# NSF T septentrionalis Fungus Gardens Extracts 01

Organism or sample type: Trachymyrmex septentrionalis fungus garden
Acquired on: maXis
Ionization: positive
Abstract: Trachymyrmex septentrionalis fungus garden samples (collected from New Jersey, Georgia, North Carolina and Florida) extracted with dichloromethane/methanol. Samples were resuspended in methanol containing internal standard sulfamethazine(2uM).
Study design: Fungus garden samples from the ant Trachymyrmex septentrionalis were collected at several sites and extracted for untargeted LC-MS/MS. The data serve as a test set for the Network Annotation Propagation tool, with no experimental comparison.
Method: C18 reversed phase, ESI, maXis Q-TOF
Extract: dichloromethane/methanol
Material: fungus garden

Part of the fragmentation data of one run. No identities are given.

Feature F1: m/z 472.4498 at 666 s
m/z 208.057,6% | 305.005,8% | 365.264,6% | 368.394,24% | 394.210,3% | 452.240,8% | 470.443,4% | 472.447,100%

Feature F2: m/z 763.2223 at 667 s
m/z 299.061,100% | 300.063,39% | 301.062,49% | 356.072,44% | 359.029,45% | 360.026,41% | 429.091,38% | 431.088,50% | 504.108,37% | 505.107,59%

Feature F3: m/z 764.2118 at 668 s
m/z 283.049,36% | 299.061,100% | 300.062,64% | 301.059,72% | 302.061,31% | 357.068,38% | 359.030,41% | 360.025,38% | 361.025,65% | 417.034,46%

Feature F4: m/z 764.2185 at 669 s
m/z 239.095,36% | 282.052,30% | 299.059,96% | 300.063,46% | 301.059,100% | 357.064,36% | 359.028,49% | 360.029,50% | 361.026,64% | 417.032,56%

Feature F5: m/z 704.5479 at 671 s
m/z 286.144,100% | 287.152,24% | 304.154,92% | 322.165,95% | 350.162,50% | 434.289,91% | 435.296,23% | 462.285,42% | 480.294,24% | 704.544,56%

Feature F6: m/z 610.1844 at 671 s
m/z 239.096,42% | 267.000,19% | 281.052,16% | 285.010,55% | 299.062,54% | 355.070,100% | 356.070,33% | 357.066,18% | 400.986,18% | 418.995,23%

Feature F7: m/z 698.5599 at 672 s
m/z 209.084,19% | 235.139,20% | 253.074,100% | 279.244,25% | 283.266,21% | 307.189,24% | 309.131,21% | 426.300,19% | 695.564,24% | 696.469,30%

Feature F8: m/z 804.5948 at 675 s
m/z 220.138,14% | 429.392,13% | 604.447,12% | 626.892,13% | 637.430,11% | 702.478,12% | 727.540,12% | 736.518,14% | 803.073,11% | 804.590,100%

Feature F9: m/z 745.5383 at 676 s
m/z 433.307,100% | 449.294,22% | 496.843,22% | 505.326,34% | 524.309,25% | 657.457,31% | 727.533,35% | 741.524,22% | 742.508,28% | 743.540,25%

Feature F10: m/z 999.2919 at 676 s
m/z 281.051,22% | 285.007,16% | 299.064,35% | 355.072,100% | 356.071,36% | 357.071,22% | 359.030,54% | 371.098,42% | 429.089,46% | 431.084,17%

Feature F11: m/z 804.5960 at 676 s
m/z 229.146,18% | 231.160,13% | 293.230,13% | 608.044,14% | 657.438,14% | 715.526,14% | 745.551,14% | 747.543,13% | 802.573,16% | 804.594,100%

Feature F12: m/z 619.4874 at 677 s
m/z 211.095,11% | 239.107,12% | 240.091,11% | 243.210,11% | 505.345,17% | 507.355,10% | 617.372,13% | 617.471,44% | 617.583,12% | 619.490,100%

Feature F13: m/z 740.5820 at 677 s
m/z 191.177,34% | 231.199,31% | 327.246,49% | 367.210,35% | 377.322,100% | 378.318,49% | 394.323,38% | 451.439,33% | 680.605,34% | 738.684,35%

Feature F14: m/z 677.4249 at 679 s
m/z 233.080,29% | 355.118,21% | 495.262,46% | 551.320,100% | 556.416,20% | 607.390,55% | 621.485,19% | 641.450,68% | 642.445,27% | 646.914,19%

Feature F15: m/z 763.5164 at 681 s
m/z 341.231,9% | 348.139,12% | 495.261,17% | 551.324,22% | 589.302,11% | 663.305,17% | 664.319,100% | 665.316,16% | 666.325,20% | 696.297,25%

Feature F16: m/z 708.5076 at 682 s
m/z 495.260,33% | 496.270,15% | 551.326,100% | 552.328,28% | 607.393,60% | 608.388,15% | 647.420,17% | 663.452,36% | 665.458,9% | 687.436,17%

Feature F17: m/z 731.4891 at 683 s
m/z 551.325,24% | 607.381,40% | 647.420,74% | 648.421,35% | 686.437,51% | 687.441,100% | 688.445,23% | 691.418,27% | 691.914,20% | 692.411,27%

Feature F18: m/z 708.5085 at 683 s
m/z 495.260,72% | 551.326,100% | 552.329,47% | 607.387,96% | 608.399,35% | 609.388,21% | 647.429,27% | 663.446,29% | 664.442,30% | 687.451,15%

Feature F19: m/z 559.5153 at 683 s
m/z 106.456,3% | 559.518,100%

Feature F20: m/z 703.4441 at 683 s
m/z 481.306,6% | 551.331,8% | 592.387,6% | 607.399,9% | 647.427,10% | 685.436,100% | 686.436,79% | 687.436,10% | 701.323,5% | 701.392,8%

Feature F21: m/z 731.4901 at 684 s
m/z 495.265,43% | 647.418,33% | 648.410,16% | 686.438,81% | 687.436,100% | 688.428,28% | 691.412,24% | 692.417,18% | 720.371,17% | 721.380,25%

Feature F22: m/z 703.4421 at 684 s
m/z 299.059,12% | 359.033,8% | 458.042,6% | 495.264,10% | 496.294,7% | 583.365,6% | 665.547,6% | 685.434,100% | 686.430,42% | 687.437,16%

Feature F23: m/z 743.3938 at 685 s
m/z 298.282,4% | 326.307,5% | 495.264,8% | 551.325,15% | 552.334,8% | 607.393,10% | 685.436,100% | 686.434,36% | 687.452,6% | 741.501,20%

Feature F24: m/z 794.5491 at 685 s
m/z 495.271,45% | 496.267,18% | 551.330,59% | 552.328,43% | 607.389,100% | 607.447,14% | 608.394,22% | 609.392,14% | 663.456,46% | 664.455,32%

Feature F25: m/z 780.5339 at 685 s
m/z 356.071,16% | 495.267,50% | 551.325,55% | 552.339,30% | 554.011,14% | 607.389,100% | 608.397,48% | 663.450,49% | 664.450,31% | 777.516,14%

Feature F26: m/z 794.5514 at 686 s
m/z 481.254,13% | 495.275,33% | 496.280,14% | 511.295,14% | 551.334,91% | 552.328,37% | 607.386,100% | 608.396,32% | 663.453,44% | 773.356,17%

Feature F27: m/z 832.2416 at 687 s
m/z 225.045,16% | 239.095,29% | 285.010,14% | 299.062,53% | 355.070,100% | 356.071,22% | 357.066,18% | 359.031,27% | 415.038,15% | 429.087,20%

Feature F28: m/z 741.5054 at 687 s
m/z 259.178,3% | 448.280,3% | 483.346,3% | 502.845,3% | 534.969,3% | 569.380,3% | 685.433,33% | 686.431,6% | 686.452,8% | 741.508,100%

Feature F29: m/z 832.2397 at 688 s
m/z 225.040,23% | 239.094,37% | 281.051,15% | 299.062,43% | 300.060,19% | 355.070,100% | 356.073,23% | 359.029,18% | 415.038,21% | 429.094,14%

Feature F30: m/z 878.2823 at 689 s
m/z 217.102,15% | 223.063,6% | 237.080,100% | 238.079,22% | 239.079,8% | 299.059,5% | 311.094,10% | 359.022,4% | 385.112,5% | 763.108,5%

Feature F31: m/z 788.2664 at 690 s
m/z 195.002,7% | 237.078,100% | 238.082,25% | 299.061,11% | 305.190,7% | 311.095,11% | 380.195,8% | 434.326,7% | 607.392,8% | 763.015,9%

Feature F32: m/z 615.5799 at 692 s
m/z 281.182,10% | 325.206,9% | 469.363,17% | 546.528,15% | 557.438,10% | 559.536,12% | 582.865,9% | 598.270,17% | 613.497,10% | 615.575,100%

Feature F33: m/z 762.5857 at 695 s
m/z 228.016,37% | 232.013,31% | 351.220,41% | 415.035,40% | 435.400,33% | 694.600,45% | 729.883,40% | 759.575,100% | 760.590,76% | 761.082,46%

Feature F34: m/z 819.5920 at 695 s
m/z 265.250,11% | 267.262,15% | 632.488,11% | 642.524,14% | 647.529,11% | 685.465,11% | 705.441,12% | 759.591,12% | 817.580,86% | 819.589,100%

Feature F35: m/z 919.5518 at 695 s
m/z 506.265,48% | 563.261,46% | 578.288,66% | 604.266,40% | 641.509,39% | 859.610,43% | 902.555,53% | 915.666,44% | 917.694,38% | 919.550,100%

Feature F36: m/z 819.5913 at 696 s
m/z 291.127,9% | 327.141,9% | 390.309,11% | 641.506,12% | 694.596,10% | 695.600,10% | 705.456,12% | 817.048,10% | 817.583,23% | 819.597,100%

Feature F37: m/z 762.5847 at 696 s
m/z 457.250,8% | 494.341,14% | 604.463,12% | 641.547,8% | 642.516,25% | 650.461,11% | 694.592,15% | 759.600,11% | 760.580,10% | 762.584,100%

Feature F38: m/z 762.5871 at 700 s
m/z 380.216,10% | 606.473,25% | 607.491,11% | 641.505,11% | 650.461,40% | 651.469,16% | 758.562,11% | 759.574,16% | 760.608,14% | 762.587,100%

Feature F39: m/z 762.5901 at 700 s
m/z 300.061,11% | 319.222,10% | 380.205,13% | 492.323,22% | 494.372,10% | 605.451,14% | 606.471,44% | 650.470,44% | 744.194,11% | 762.590,100%

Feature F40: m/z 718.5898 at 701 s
m/z 193.085,10% | 239.242,8% | 255.214,10% | 450.333,9% | 464.317,6% | 597.517,9% | 615.494,7% | 701.469,9% | 716.546,13% | 718.597,100%

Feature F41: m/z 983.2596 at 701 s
m/z 299.065,28% | 341.013,27% | 355.071,100% | 356.076,52% | 359.031,41% | 371.099,35% | 373.098,41% | 429.092,75% | 431.090,22% | 927.237,24%

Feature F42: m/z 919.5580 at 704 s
m/z 299.060,26% | 341.006,32% | 355.068,100% | 359.024,30% | 371.105,74% | 429.084,46% | 591.257,78% | 592.261,50% | 677.294,33% | 678.303,26%

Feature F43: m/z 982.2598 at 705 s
m/z 223.062,27% | 297.080,34% | 299.062,29% | 341.016,26% | 342.020,22% | 355.070,100% | 357.068,47% | 359.033,33% | 429.097,29% | 445.121,23%

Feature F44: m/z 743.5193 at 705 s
m/z 173.131,15% | 287.170,14% | 377.325,12% | 443.266,13% | 547.380,12% | 656.650,14% | 676.574,11% | 741.128,12% | 741.503,54% | 743.519,100%

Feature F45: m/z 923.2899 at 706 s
m/z 300.062,28% | 355.070,100% | 357.069,37% | 359.029,20% | 360.025,24% | 371.103,40% | 372.102,19% | 373.073,23% | 429.089,22% | 591.256,51%

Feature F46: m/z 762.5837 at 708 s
m/z 320.227,5% | 321.236,6% | 604.469,5% | 643.512,5% | 650.463,35% | 651.463,12% | 728.542,4% | 759.584,5% | 760.591,8% | 762.581,100%

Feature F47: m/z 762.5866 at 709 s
m/z 538.336,5% | 539.337,4% | 604.451,5% | 606.460,6% | 650.458,21% | 651.467,10% | 652.478,4% | 759.574,5% | 760.587,9% | 762.583,100%

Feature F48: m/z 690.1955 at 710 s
m/z 227.040,41% | 301.055,27% | 343.016,30% | 357.065,32% | 359.027,29% | 360.027,36% | 361.029,100% | 362.024,41% | 363.020,37% | 431.089,24%

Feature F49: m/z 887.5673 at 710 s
m/z 268.994,18% | 592.276,24% | 593.297,23% | 604.448,14% | 609.272,24% | 611.270,11% | 721.042,17% | 807.634,15% | 825.404,13% | 887.558,100%

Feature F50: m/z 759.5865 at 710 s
m/z 218.012,15% | 299.061,30% | 538.320,18% | 604.445,20% | 606.481,20% | 650.460,100% | 651.456,24% | 743.579,20% | 757.595,22% | 759.581,36%

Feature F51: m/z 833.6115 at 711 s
m/z 239.096,11% | 267.082,7% | 285.096,12% | 321.229,7% | 355.068,7% | 706.133,7% | 773.582,8% | 797.630,7% | 831.589,21% | 833.613,100%

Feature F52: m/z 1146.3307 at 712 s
m/z 281.049,12% | 299.058,16% | 301.058,12% | 355.069,100% | 356.071,42% | 357.054,15% | 371.100,26% | 429.100,31% | 430.088,20% | 445.115,15%

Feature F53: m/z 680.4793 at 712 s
m/z 221.088,31% | 225.043,38% | 239.097,31% | 285.012,39% | 341.021,49% | 355.069,45% | 359.030,100% | 429.085,37% | 475.006,25% | 551.323,27%

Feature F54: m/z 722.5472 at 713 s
m/z 253.115,17% | 271.049,16% | 274.183,15% | 603.490,17% | 664.075,21% | 664.583,100% | 665.585,67% | 666.619,15% | 718.579,17% | 719.569,16%

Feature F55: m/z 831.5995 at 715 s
m/z 225.055,20% | 249.078,23% | 355.081,27% | 376.178,17% | 664.615,17% | 719.469,24% | 721.477,25% | 781.145,24% | 783.591,19% | 831.598,100%

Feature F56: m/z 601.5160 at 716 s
m/z 288.159,14% | 299.083,18% | 309.269,19% | 351.179,19% | 393.187,26% | 422.385,16% | 458.914,12% | 518.828,17% | 566.461,14% | 601.510,100%

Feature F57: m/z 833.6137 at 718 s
m/z 267.085,12% | 286.104,9% | 295.141,12% | 377.220,11% | 422.179,8% | 512.760,8% | 519.489,8% | 775.592,11% | 831.599,42% | 833.611,100%

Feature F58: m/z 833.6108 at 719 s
m/z 247.062,8% | 268.092,15% | 283.077,18% | 378.331,11% | 506.290,9% | 619.414,10% | 643.507,9% | 801.499,10% | 831.600,36% | 833.615,100%

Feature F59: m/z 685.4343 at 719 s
m/z 221.099,11% | 239.095,10% | 285.020,15% | 355.071,19% | 359.026,22% | 360.035,15% | 402.970,10% | 600.909,12% | 605.536,10% | 685.429,100%

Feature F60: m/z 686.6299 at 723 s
m/z 240.264,36% | 250.263,48% | 268.264,100% | 269.269,36% | 282.277,47% | 286.273,45% | 632.601,43% | 651.621,37% | 668.614,93% | 669.612,64%

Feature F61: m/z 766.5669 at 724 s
m/z 217.113,7% | 270.967,7% | 280.237,12% | 500.304,11% | 563.510,6% | 651.471,9% | 708.609,100% | 709.613,72% | 710.615,20% | 762.711,7%

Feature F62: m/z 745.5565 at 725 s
m/z 184.885,4% | 195.008,5% | 441.379,4% | 521.307,4% | 587.850,5% | 633.435,12% | 634.441,18% | 743.557,6% | 743.712,4% | 745.561,100%

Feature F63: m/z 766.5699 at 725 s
m/z 195.006,7% | 336.217,9% | 434.692,7% | 708.608,100% | 709.611,51% | 710.606,17% | 726.049,7% | 729.424,7% | 762.580,11% | 764.498,9%

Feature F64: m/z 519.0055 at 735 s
m/z 214.917,100% | 250.936,61% | 317.192,33% | 337.048,33% | 395.480,49% | 416.807,49% | 424.467,41% | 428.251,33% | 451.481,47% | 453.948,41%

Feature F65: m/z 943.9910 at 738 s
m/z 290.919,14% | 529.773,8% | 545.314,8% | 682.836,12% | 760.699,14% | 766.249,9% | 828.195,8% | 839.292,7% | 942.420,8% | 943.990,100%

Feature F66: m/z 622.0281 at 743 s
m/z 323.009,16% | 393.962,13% | 398.282,15% | 413.413,13% | 448.848,13% | 534.229,13% | 539.998,15% | 558.044,16% | 578.134,13% | 622.030,100%

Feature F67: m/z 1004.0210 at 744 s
m/z 172.861,10% | 223.992,10% | 230.891,14% | 278.912,10% | 501.434,12% | 695.535,13% | 808.415,11% | 934.664,11% | 943.994,100% | 947.621,15%

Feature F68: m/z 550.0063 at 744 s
m/z 335.012,80% | 337.100,75% | 386.972,84% | 417.082,100% | 418.346,98% | 449.841,87% | 458.280,78% | 471.999,90% | 480.472,95% | 494.728,83%

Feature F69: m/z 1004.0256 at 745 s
m/z 328.905,10% | 329.079,12% | 812.542,10% | 844.128,12% | 873.586,12% | 877.067,13% | 922.007,11% | 943.991,100% | 944.970,19% | 946.006,10%

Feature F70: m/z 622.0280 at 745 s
m/z 232.916,13% | 292.923,13% | 432.251,13% | 440.740,13% | 469.685,15% | 478.024,20% | 479.726,12% | 499.535,12% | 540.001,26% | 622.029,100%

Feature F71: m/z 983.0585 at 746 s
m/z 707.759,15% | 738.010,14% | 751.666,22% | 761.163,16% | 896.197,20% | 922.006,100% | 923.006,37% | 924.016,31% | 936.353,21% | 963.566,20%

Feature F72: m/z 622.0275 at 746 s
m/z 315.785,10% | 349.934,8% | 446.202,10% | 448.679,10% | 476.005,11% | 503.169,8% | 540.000,12% | 569.827,9% | 611.280,9% | 622.032,100%

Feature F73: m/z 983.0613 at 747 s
m/z 355.081,9% | 430.274,10% | 639.729,13% | 745.071,9% | 772.297,11% | 802.844,9% | 850.534,9% | 922.012,100% | 923.000,9% | 944.975,11%

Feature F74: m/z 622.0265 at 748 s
m/z 182.995,14% | 355.833,12% | 372.974,11% | 404.787,15% | 405.780,11% | 450.280,16% | 463.145,12% | 540.013,16% | 541.038,15% | 622.025,100%

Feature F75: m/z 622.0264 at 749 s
m/z 289.946,15% | 354.827,13% | 439.804,20% | 457.348,20% | 496.240,17% | 551.202,14% | 558.013,21% | 588.761,17% | 600.704,16% | 622.034,100%

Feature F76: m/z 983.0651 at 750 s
m/z 192.946,16% | 609.721,13% | 621.223,13% | 663.200,13% | 715.690,14% | 797.783,13% | 817.656,17% | 864.725,15% | 922.021,100% | 922.997,14%

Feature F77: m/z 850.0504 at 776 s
m/z 279.126,13% | 328.964,10% | 414.377,12% | 568.792,20% | 576.843,12% | 651.861,12% | 704.361,11% | 807.998,100% | 809.005,19% | 809.105,13%

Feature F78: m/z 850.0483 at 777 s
m/z 289.968,20% | 578.801,19% | 581.888,13% | 606.505,15% | 610.788,13% | 656.321,14% | 659.830,12% | 807.995,100% | 808.320,18% | 809.010,13%

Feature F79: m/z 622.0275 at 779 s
m/z 287.943,10% | 296.931,12% | 298.982,14% | 354.778,11% | 415.946,11% | 477.989,14% | 496.928,12% | 540.007,32% | 557.999,9% | 622.028,100%

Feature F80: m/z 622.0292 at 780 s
m/z 389.982,10% | 424.022,10% | 435.976,8% | 455.998,9% | 458.911,10% | 478.000,12% | 518.961,9% | 540.003,19% | 540.986,10% | 622.027,100%

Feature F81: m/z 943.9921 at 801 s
m/z 501.029,17% | 622.670,18% | 632.957,12% | 713.198,10% | 716.411,11% | 721.624,11% | 727.801,10% | 748.859,13% | 754.734,14% | 943.986,100%

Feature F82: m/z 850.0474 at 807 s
m/z 441.401,15% | 605.817,14% | 606.473,13% | 613.417,14% | 692.057,17% | 693.573,16% | 694.046,12% | 806.993,11% | 808.003,100% | 809.022,21%

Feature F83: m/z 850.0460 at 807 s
m/z 510.399,15% | 522.979,13% | 524.833,15% | 589.876,11% | 627.971,11% | 665.991,12% | 770.740,14% | 807.998,100% | 808.992,15% | 809.038,11%

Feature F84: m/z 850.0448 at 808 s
m/z 325.220,12% | 497.901,7% | 619.126,8% | 628.835,6% | 632.708,13% | 694.768,9% | 713.642,7% | 715.974,7% | 808.001,100% | 809.023,17%

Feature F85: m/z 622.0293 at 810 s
m/z 290.888,12% | 384.836,12% | 389.414,12% | 418.922,16% | 477.996,12% | 502.900,12% | 526.473,17% | 540.013,31% | 541.008,15% | 622.029,100%

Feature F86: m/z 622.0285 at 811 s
m/z 281.909,12% | 286.960,11% | 302.929,13% | 318.922,9% | 343.197,13% | 408.750,11% | 474.036,10% | 480.984,11% | 540.001,23% | 622.030,100%

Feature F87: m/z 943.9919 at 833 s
m/z 176.070,9% | 227.936,12% | 279.125,8% | 361.111,10% | 585.312,8% | 620.732,11% | 697.239,8% | 716.691,9% | 927.675,9% | 943.993,100%

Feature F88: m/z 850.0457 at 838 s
m/z 355.080,10% | 436.959,10% | 473.758,11% | 492.846,9% | 520.902,13% | 595.779,17% | 608.932,12% | 627.692,16% | 808.007,100% | 809.013,26%

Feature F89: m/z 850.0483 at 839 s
m/z 553.623,11% | 558.551,9% | 564.816,10% | 592.818,11% | 620.783,10% | 623.454,11% | 675.984,9% | 683.979,9% | 807.996,100% | 809.010,35%

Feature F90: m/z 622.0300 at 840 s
m/z 305.944,8% | 350.953,9% | 409.786,8% | 413.987,12% | 490.847,9% | 493.789,7% | 540.003,16% | 550.427,7% | 585.116,7% | 622.032,100%

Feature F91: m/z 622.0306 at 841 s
m/z 292.914,11% | 318.870,12% | 386.468,17% | 386.955,13% | 388.956,15% | 455.987,25% | 478.003,11% | 540.016,25% | 541.016,19% | 622.031,100%
